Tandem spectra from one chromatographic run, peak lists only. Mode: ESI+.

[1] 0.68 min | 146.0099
77.002 4
79.056 4
84.048 21
84.083 18
86.005 5
86.096 3
87.907 3
88.969 4
90.951 10
91.052 4
95.011 100
95.997 4
98.999 4
99.047 4
100.023 4
102.056 3
104.018 52
104.912 4
105.018 8
106.979 8
108.960 5
110.978 4
111.004 4
116.910 13
117.059 5
117.978 9
118.067 16
123.994 4
125.013 16
130.055 8
132.997 4
133.917 4
134.027 4
134.888 3
134.922 16
135.910 3

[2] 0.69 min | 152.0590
75.060 13
82.046 14
90.951 20
108.039 9
108.980 4
109.013 10
110.036 47
112.014 13
117.919 13
120.946 4
128.050 9
135.033 100
136.041 8
152.059 55

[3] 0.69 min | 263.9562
78.953 8
79.022 7
85.031 30
95.058 9
101.075 11
110.077 9
113.076 6
122.943 6
125.015 11
126.932 8
131.977 18
136.077 18
137.035 7
138.060 12
141.101 8
142.951 28
143.932 37
144.946 14
146.997 6
150.936 9
152.996 8
158.955 100
159.010 7
160.938 7
160.958 9
162.068 8
175.125 6
176.036 10
184.957 7
192.960 7
204.953 11
210.033 8
213.047 11
215.048 8
259.995 7
262.168 10

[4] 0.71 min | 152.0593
80.027 3
82.042 3
87.909 6
90.950 7
95.018 11
95.061 9
97.012 7
108.960 6
110.037 30
124.993 7
125.061 8
135.032 51
136.018 8
139.047 8
152.059 100

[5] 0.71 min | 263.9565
79.023 39
80.949 8
81.017 7
85.028 10
86.100 8
89.945 7
90.057 7
110.074 10
114.971 12
126.055 7
126.931 9
131.060 12
131.955 11
132.082 10
134.983 7
136.078 8
142.953 24
143.092 9
143.934 21
146.965 12
155.961 10
158.955 100
159.953 8
160.951 25
160.973 7
169.135 9
171.956 11
172.956 8
174.981 9
186.943 12
190.960 16
191.026 8
195.043 8
203.950 8
214.056 9
218.958 10

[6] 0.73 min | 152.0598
79.023 11
80.052 7
87.909 6
97.010 17
100.945 7
108.959 16
109.056 15
110.019 10
110.039 27
119.034 8
128.047 15
135.032 29
136.957 7
152.060 100

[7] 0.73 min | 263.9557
79.025 35
80.028 12
85.032 22
102.978 13
105.046 18
108.922 14
116.011 10
119.051 11
120.085 29
123.048 13
127.928 11
138.999 15
142.955 51
143.931 28
146.948 12
151.085 13
152.964 14
158.955 100
159.963 10
160.953 24
166.090 12
167.078 11
168.960 16
169.136 22
170.949 11
190.970 15
195.113 12
201.128 12
204.951 11
213.038 11
214.055 10
218.979 11
228.130 11
236.972 13
256.046 11
262.057 11

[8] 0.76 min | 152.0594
78.037 17
80.026 14
83.021 15
87.911 10
90.949 33
97.008 26
108.013 18
109.052 13
110.037 55
110.076 18
111.080 12
128.047 39
135.032 100
141.018 15
152.058 73

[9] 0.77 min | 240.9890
84.081 3
84.962 50
91.057 5
93.071 2
96.071 5
102.975 12
103.056 18
105.072 3
108.961 2
109.080 2
120.083 100
120.968 5
126.103 3
128.074 2
131.051 3
138.992 6
145.107 2
162.977 6
165.964 4
180.984 4
188.929 4
196.953 3
197.146 2
198.997 3

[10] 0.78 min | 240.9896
74.981 4
79.023 9
79.057 6
84.962 77
85.967 3
90.058 3
91.060 6
95.056 4
96.050 4
96.072 4
102.037 4
102.959 4
102.975 19
103.057 13
106.065 3
107.051 7
109.079 9
116.052 4
118.004 4
120.059 6
120.082 100
120.984 9
125.012 6
126.100 5
128.060 5
129.913 4
131.050 4
138.998 5
162.951 5
166.092 10
170.095 6
180.989 26
188.926 6
198.997 10
225.966 4
226.987 3

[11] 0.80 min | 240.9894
79.023 2
84.083 2
84.963 66
91.056 3
97.014 3
102.973 15
103.057 14
107.053 3
110.024 3
114.961 2
120.083 100
120.984 5
125.012 3
131.051 3
134.964 2
134.981 3
138.996 6
140.965 3
144.106 4
152.991 2
153.068 2
154.073 2
162.977 9
166.087 6
168.116 4
180.985 13
186.946 3
188.935 3
195.921 2
198.998 6
205.931 2

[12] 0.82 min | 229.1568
79.024 11
83.065 12
84.085 12
85.029 11
95.052 8
96.083 10
98.986 8
102.059 11
104.057 10
110.066 16
119.964 8
127.035 16
127.927 7
129.080 10
130.052 5
134.949 9
135.060 15
142.090 100
145.930 11
150.951 5
156.028 11
158.957 12
160.957 14
167.027 11
168.962 8
172.953 12
178.984 11
188.927 9
188.971 5
190.942 6
190.964 9
194.009 15
197.065 9
206.895 9
208.009 6
229.157 84

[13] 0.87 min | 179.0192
79.023 30
81.020 4
84.961 3
86.040 6
86.996 5
87.951 3
88.005 9
95.012 9
97.006 3
98.005 3
100.079 2
101.006 100
101.079 4
104.011 3
105.024 4
105.050 3
106.013 7
106.068 4
108.960 4
110.000 6
116.010 6
117.006 5
117.949 2
119.013 3
119.039 2
119.934 3
126.009 5
133.919 4
136.016 3
137.939 3
138.954 10
140.014 6
140.998 3
150.996 4
152.968 14
168.956 3

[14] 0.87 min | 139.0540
79.002 4
79.024 100
84.046 4
86.050 4
87.931 3
90.950 3
93.047 21
95.012 10
95.059 8
96.084 4
97.042 4
104.016 3
108.000 3
108.084 4
110.034 2
120.037 5
121.043 12
139.057 9

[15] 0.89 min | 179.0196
77.997 3
79.021 13
83.088 11
84.963 24
86.007 5
90.952 5
91.059 4
95.010 32
96.010 6
98.027 5
100.115 15
101.005 100
104.016 5
105.047 11
107.012 12
107.092 8
117.008 8
119.009 7
119.044 5
120.982 5
121.856 2
121.913 4
125.987 5
134.959 23
136.089 3
136.936 4
136.959 5
138.956 4
140.014 5
142.976 4
150.957 2
151.018 4
152.968 12
156.981 6
172.955 5

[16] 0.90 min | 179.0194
79.002 6
79.024 20
84.963 8
88.004 15
88.970 4
90.949 9
91.060 10
92.060 5
95.010 7
96.008 6
97.009 17
100.080 3
100.114 13
101.006 100
101.120 5
103.005 4
105.038 6
108.960 5
110.004 6
116.008 5
117.006 5
118.007 12
118.038 5
125.966 4
126.012 5
126.969 4
134.958 14
136.937 5
136.954 4
137.946 5
138.961 4
140.013 4
152.970 6
159.011 4
168.966 8
176.042 5

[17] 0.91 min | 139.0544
79.024 100
83.042 5
86.997 5
93.048 43
95.012 10
96.012 12
97.011 5
97.032 5
104.015 4
110.037 5
121.041 34
122.046 5
125.014 6
139.056 8

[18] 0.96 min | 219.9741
74.956 9
79.023 31
88.954 9
90.060 9
91.056 11
93.075 9
98.954 16
100.945 7
104.050 9
109.966 15
116.035 10
120.932 10
123.934 9
124.077 18
125.961 11
132.102 15
133.915 10
133.961 9
134.959 100
139.050 13
141.005 16
143.929 11
143.987 34
145.968 9
150.952 34
152.971 44
154.080 13
157.078 11
158.975 13
159.005 9
165.007 12
168.965 49
171.004 12
184.099 11
185.966 10
195.930 9

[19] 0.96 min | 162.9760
79.023 25
84.963 100
85.061 40
91.055 6
92.991 6
93.076 7
102.973 13
103.059 6
103.977 6
116.976 5
118.975 9
120.083 40
120.980 7
138.994 5
143.996 4

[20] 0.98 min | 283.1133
84.048 14
85.105 9
117.070 10
118.068 100
120.081 10
121.084 13
128.051 9
130.065 24
130.087 9
131.073 12
132.083 42
133.083 8
134.979 12
139.961 8
142.065 34
143.079 28
144.083 55
145.086 8
146.063 95
147.068 25
152.058 48
157.102 8
159.095 15
160.077 11
165.012 9
168.979 9
170.063 17
176.045 15
178.063 9
179.009 8
188.071 77
188.933 20
189.072 16
204.963 15
205.103 29
228.956 9

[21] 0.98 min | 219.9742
79.022 27
83.053 18
86.100 17
90.951 28
103.059 12
104.050 12
105.923 16
108.962 27
116.039 25
119.940 14
120.078 10
130.066 16
132.039 11
134.959 100
135.003 13
135.987 19
136.062 11
136.934 12
137.940 13
143.984 11
144.977 12
146.064 14
150.951 20
152.970 42
153.966 15
156.959 12
157.078 12
159.012 22
161.004 13
166.966 11
168.980 20
177.956 15
186.972 12
190.967 10
196.959 40
213.966 14

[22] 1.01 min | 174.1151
83.088 12
84.963 16
86.007 50
90.905 8
91.059 3
93.072 4
95.011 100
96.001 4
96.078 8
97.063 6
99.009 9
100.027 5
104.018 23
108.085 6
108.960 5
110.898 4
115.009 6
116.008 18
120.004 8
120.983 8
122.038 6
125.969 11
127.893 7
130.065 6
130.099 8
132.005 7
132.086 8
136.934 15
150.966 8
151.980 4
154.966 6
155.939 11
156.965 8

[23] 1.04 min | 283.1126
78.046 8
81.073 10
84.086 8
86.100 8
91.056 12
96.092 10
105.941 8
115.054 15
117.067 9
118.067 64
120.085 24
120.944 8
121.087 9
125.071 8
130.070 9
132.083 13
135.029 12
138.961 13
138.997 8
142.063 21
143.078 25
144.086 26
146.063 100
147.065 25
152.062 31
153.039 17
159.097 9
168.955 11
170.065 15
176.933 12
188.073 73
189.076 23
190.959 10
193.014 9
206.940 15
225.010 10

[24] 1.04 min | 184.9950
75.957 11
79.021 12
82.069 12
84.961 20
87.965 15
88.974 24
91.059 10
91.956 12
108.968 15
112.953 11
114.991 22
115.980 13
116.908 26
116.977 38
116.999 11
123.993 83
124.143 11
126.969 23
131.979 19
132.930 13
132.980 10
133.913 11
133.999 12
134.923 78
135.946 13
143.988 17
150.955 19
152.933 100
153.940 16
155.954 10
167.960 29
168.923 11
168.961 30
170.943 11
171.932 16
178.975 11

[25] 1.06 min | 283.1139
79.057 4
84.965 5
90.952 6
93.073 9
110.073 6
113.075 6
117.060 6
117.081 7
118.068 31
119.071 7
120.082 29
121.079 6
130.068 23
132.079 8
135.114 5
141.004 4
142.068 16
143.077 13
144.087 26
145.085 5
146.063 100
159.096 9
160.083 7
170.064 8
171.001 7
188.033 4
188.071 70
205.926 4
206.937 5
213.125 4
214.939 5
215.970 4
230.972 5
234.065 6
243.019 4
253.985 5

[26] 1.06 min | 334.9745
79.025 29
84.048 6
84.082 4
96.935 4
102.918 3
118.926 4
119.961 5
120.085 3
120.943 10
123.093 4
129.104 4
134.866 4
134.921 4
134.959 55
135.963 4
138.041 4
148.956 3
150.954 3
151.952 4
152.058 5
152.970 100
159.096 4
168.961 18
170.906 4
170.955 6
172.920 4
176.961 3
178.949 10
188.984 4
194.963 6
195.021 4
196.960 14
204.948 4
241.164 4
256.268 5
256.962 5

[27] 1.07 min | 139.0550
79.024 100
81.069 5
86.006 7
88.002 7
93.049 6
95.010 10
95.052 4
104.014 17
105.014 5
106.010 2
121.044 20

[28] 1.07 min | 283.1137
82.071 8
84.087 8
85.031 7
86.995 7
90.048 7
91.055 24
102.929 6
105.047 7
110.040 8
118.068 84
119.069 25
120.081 17
130.060 7
133.008 6
134.985 6
135.980 8
142.067 11
143.078 23
144.084 62
146.062 100
146.999 6
147.068 7
150.972 8
152.057 7
153.045 15
155.060 10
159.097 9
164.992 12
170.062 20
177.006 7
188.073 57
188.927 12
206.938 6
207.147 6
214.946 6
281.037 8

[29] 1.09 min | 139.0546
79.024 100
82.030 4
83.092 5
86.008 5
87.024 8
93.047 19
93.072 4
95.014 22
95.046 5
104.017 9
105.008 9
106.947 5
110.979 6
111.064 5
121.042 21
124.167 3
125.018 7
139.052 5

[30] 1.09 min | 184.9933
78.023 24
79.024 48
88.967 5
102.973 8
105.034 15
105.948 10
106.053 15
108.960 16
113.105 19
116.915 26
116.973 22
119.935 9
120.940 9
123.993 100
125.064 22
126.976 15
131.976 12
132.927 11
133.930 6
134.066 8
134.924 76
137.946 9
146.998 13
151.996 16
152.934 83
153.945 12
153.961 16
153.995 15
154.918 7
158.955 23
161.002 11
166.972 19
167.953 14
168.037 12
172.969 16

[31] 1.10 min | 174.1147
79.015 12
83.085 7
84.090 13
84.945 7
84.963 9
85.055 8
85.109 6
86.007 12
88.993 7
90.907 12
95.012 100
96.055 8
97.009 8
98.099 10
104.017 37
105.023 9
116.010 23
117.004 20
118.947 7
118.993 7
125.014 28
126.996 10
130.091 12
131.952 5
132.957 10
138.987 10
140.028 13
143.012 9
146.960 7
149.947 18
150.971 15
152.954 9

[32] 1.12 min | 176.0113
77.001 4
84.964 6
86.007 21
95.012 100
96.009 7
104.018 37
105.015 4
116.008 17
117.007 2
118.001 7
125.012 20
127.003 2

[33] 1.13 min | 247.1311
81.074 8
84.047 29
84.078 9
85.031 44
85.049 7
86.041 14
86.099 22
93.071 8
97.067 8
103.060 18
104.067 11
108.055 9
113.113 8
114.112 7
120.084 100
121.085 34
122.090 12
125.074 8
140.148 8
143.021 8
146.014 9
150.975 7
154.972 6
155.893 7
161.004 8
166.097 12
166.913 7
168.991 7
171.908 11
184.103 17
187.005 31
188.928 7
190.971 20
218.935 8
229.123 9
230.110 7

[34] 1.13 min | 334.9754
75.003 5
79.024 44
82.056 6
83.088 5
84.049 9
84.965 7
88.969 14
93.962 5
97.032 11
101.990 6
116.923 5
120.945 5
134.959 100
136.957 10
138.980 5
150.955 15
150.978 7
151.972 16
152.970 87
154.943 9
158.975 5
160.950 7
168.963 23
172.991 6
178.949 18
186.973 6
192.026 7
196.956 33
199.934 5
224.886 6
230.915 5
230.972 5
238.897 6
256.969 6
262.065 5
268.895 8

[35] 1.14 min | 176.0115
74.978 3
79.023 5
80.048 4
83.978 3
84.961 6
86.007 26
90.951 5
92.902 3
94.903 2
94.945 3
94.974 3
95.012 100
96.011 3
98.989 5
100.946 3
104.016 40
105.014 7
105.069 3
108.006 5
109.990 2
112.993 3
116.008 29
117.007 6
118.000 6
118.996 7
121.006 2
123.012 2
125.013 27
126.017 5
129.005 3
146.012 3
153.016 3
158.090 3
163.907 3

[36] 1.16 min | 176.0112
74.979 4
76.998 7
81.073 3
84.962 8
86.007 32
87.031 2
90.954 4
91.879 4
94.867 4
95.012 100
97.008 3
98.978 3
102.971 6
104.016 64
105.022 3
107.005 4
107.992 6
108.083 5
109.990 3
111.988 5
116.010 41
116.977 4
118.005 7
118.030 2
119.008 4
125.013 32
125.963 2
126.008 3
129.010 6
130.066 3
146.007 10
153.007 3
165.010 3

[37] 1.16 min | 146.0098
76.933 16
84.084 16
85.094 18
86.006 13
86.100 12
88.967 9
90.950 10
95.013 100
95.057 4
100.024 10
100.944 8
104.016 17
116.912 11
118.071 15
126.972 7
131.965 6
137.944 6

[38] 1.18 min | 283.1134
79.022 7
86.978 9
91.050 8
93.076 7
116.961 10
117.057 10
118.069 100
119.072 8
130.067 13
132.085 30
133.013 7
134.980 14
137.011 8
141.940 7
143.076 44
144.085 50
146.062 71
152.058 6
153.942 7
155.055 6
159.092 11
160.090 7
170.064 24
171.925 11
180.968 7
182.057 9
186.940 7
188.072 75
189.079 9
193.954 6
202.970 7
205.102 8
205.929 13
206.109 7
210.073 9
264.241 9

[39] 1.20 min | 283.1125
80.053 6
84.083 9
85.097 9
90.947 6
93.070 6
102.974 6
107.088 9
115.060 24
118.068 100
119.071 14
129.060 6
132.083 14
136.957 6
142.065 14
143.075 27
144.083 56
145.067 7
145.086 10
146.062 63
147.069 11
150.081 6
152.056 6
154.944 6
155.064 8
157.016 12
159.094 15
162.957 6
170.063 16
175.118 6
180.987 7
188.073 45
188.930 16
189.076 9
211.030 6
246.034 6
281.277 6

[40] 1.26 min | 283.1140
78.016 7
83.088 10
84.962 14
86.098 7
110.074 5
115.055 10
117.075 17
118.067 95
130.069 24
132.074 16
137.050 8
142.067 10
143.077 36
144.048 7
144.083 17
144.960 5
146.062 100
147.001 6
147.067 9
152.056 5
152.991 9
155.064 6
159.091 15
164.028 5
168.079 6
170.062 19
186.918 5
188.074 54
188.923 15
189.011 6
189.084 10
194.962 6
205.098 10
205.926 12
206.929 11
236.005 6

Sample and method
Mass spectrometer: maXis
Run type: pooled QC
Method: aqueous extract
Study: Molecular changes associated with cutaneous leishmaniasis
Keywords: Leishmania major, cutaneous leishmaniasis, footpads, cell culture, parasite
Repository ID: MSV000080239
